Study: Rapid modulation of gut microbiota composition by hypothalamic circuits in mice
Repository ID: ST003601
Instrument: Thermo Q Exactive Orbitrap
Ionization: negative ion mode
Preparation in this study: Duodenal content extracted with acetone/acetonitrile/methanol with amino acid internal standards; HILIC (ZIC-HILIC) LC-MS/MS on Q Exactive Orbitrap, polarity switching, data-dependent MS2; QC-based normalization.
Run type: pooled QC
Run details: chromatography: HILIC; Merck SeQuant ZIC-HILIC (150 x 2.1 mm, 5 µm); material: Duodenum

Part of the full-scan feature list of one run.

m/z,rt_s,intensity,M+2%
119.0362,1088,3.6e4,-
68.9958,1091,5.3e5,-
303.1674,1091,1.1e5,-
158.0833,1094,3.9e4,-
666.1628,1094,2.5e4,-
216.1359,1097,4.8e5,-
284.1228,1097,1.1e5,-
175.0032,1097,3.9e4,-
68.9957,1101,5.3e5,-
129.0570,1101,3.4e5,-
210.9697,1101,6.9e4,-
228.9828,1101,6.6e4,-
135.0772,1101,5.1e4,-
138.8613,1101,4.3e4,-
160.8982,1101,3.1e4,-
90.9811,1104,4.2e5,-
91.0271,1104,3.5e5,-
182.9810,1104,7.7e4,-
128.8793,1104,4.4e4,-
112.0417,1104,4.1e4,-
61.9899,1104,3.9e4,-
306.0767,1104,3.6e4,-
246.1460,1107,7.6e5,-
314.1334,1107,1.5e5,-
331.1237,1107,9.4e4,-
187.1096,1107,4.1e4,-
299.9193,1107,4.0e4,-
62.9854,1107,3.8e4,-
143.0724,1107,3.1e4,-
82.0413,1107,2.9e4,-
140.0366,1107,2.8e4,-
71.0139,1110,1.4e5,-
202.1205,1113,1.4e5,-
570.2283,1113,6.0e4,-
115.0161,1113,4.8e4,-
262.9894,1113,4.0e4,-
260.1362,1117,3.6e5,-
328.1241,1117,8.2e4,-
88.0412,1117,4.3e4,-
264.9343,1117,3.9e4,-
157.0517,1117,2.8e4,-
279.2328,1117,2.6e4,-
87.0094,1120,6.0e5,-
75.0090,1120,5.3e5,-
107.9951,1120,6.8e4,-
144.9786,1120,4.1e4,-
68.9958,1123,5.2e5,-
120.0581,1123,3.4e4,-
124.0415,1123,2.7e4,-
163.0259,1126,2.1e5,-
90.9831,1126,1.7e5,-
216.1358,1126,1.1e5,-
273.1565,1126,1.0e5,-
259.1409,1126,8.6e4,-
102.9497,1126,4.8e4,-
343.8940,1126,4.0e4,-
154.9294,1126,2.9e4,-
126.0210,1129,3.3e4,-
260.9158,1129,3.2e4,-
173.9665,1129,2.6e4,-
175.9820,1133,3.5e4,-
176.8443,1133,3.0e4,-
232.1305,1136,2.9e5,-
90.9883,1136,7.9e4,-
146.9731,1136,4.5e4,-
127.0527,1136,4.0e4,-
134.0009,1136,3.1e4,-
160.9634,1139,3.9e4,-
151.0624,1139,3.7e4,-
145.0883,1139,3.5e4,-
183.0052,1139,2.6e4,-
129.0319,1142,5.2e4,-
627.2515,1142,3.6e4,-
394.8905,1145,3.7e4,-
183.0560,1145,2.3e4,-
91.0139,1149,1.5e5,-
116.0367,1149,4.9e4,-
188.8955,1149,4.4e4,-
196.9213,1149,4.1e4,-
91.0274,1152,4.1e5,-
142.9763,1152,4.1e4,-
182.9225,1152,3.0e4,-
90.9802,1155,2.7e5,-
172.8310,1155,1.2e5,-
199.8504,1155,5.9e4,-
172.9423,1155,3.9e4,-
316.9482,1155,3.7e4,-
159.0673,1155,3.5e4,-
90.9816,1158,4.1e5,-
170.8343,1158,2.6e5,-
168.8372,1158,2.1e5,-
197.8529,1158,1.3e5,-
195.8559,1158,8.4e4,-
181.9481,1158,6.4e4,-
174.8294,1158,6.2e4,-
146.9840,1158,5.5e4,-
175.9820,1158,4.4e4,-
208.0548,1158,4.0e4,-
238.8586,1158,3.1e4,-
144.0677,1158,2.4e4,-
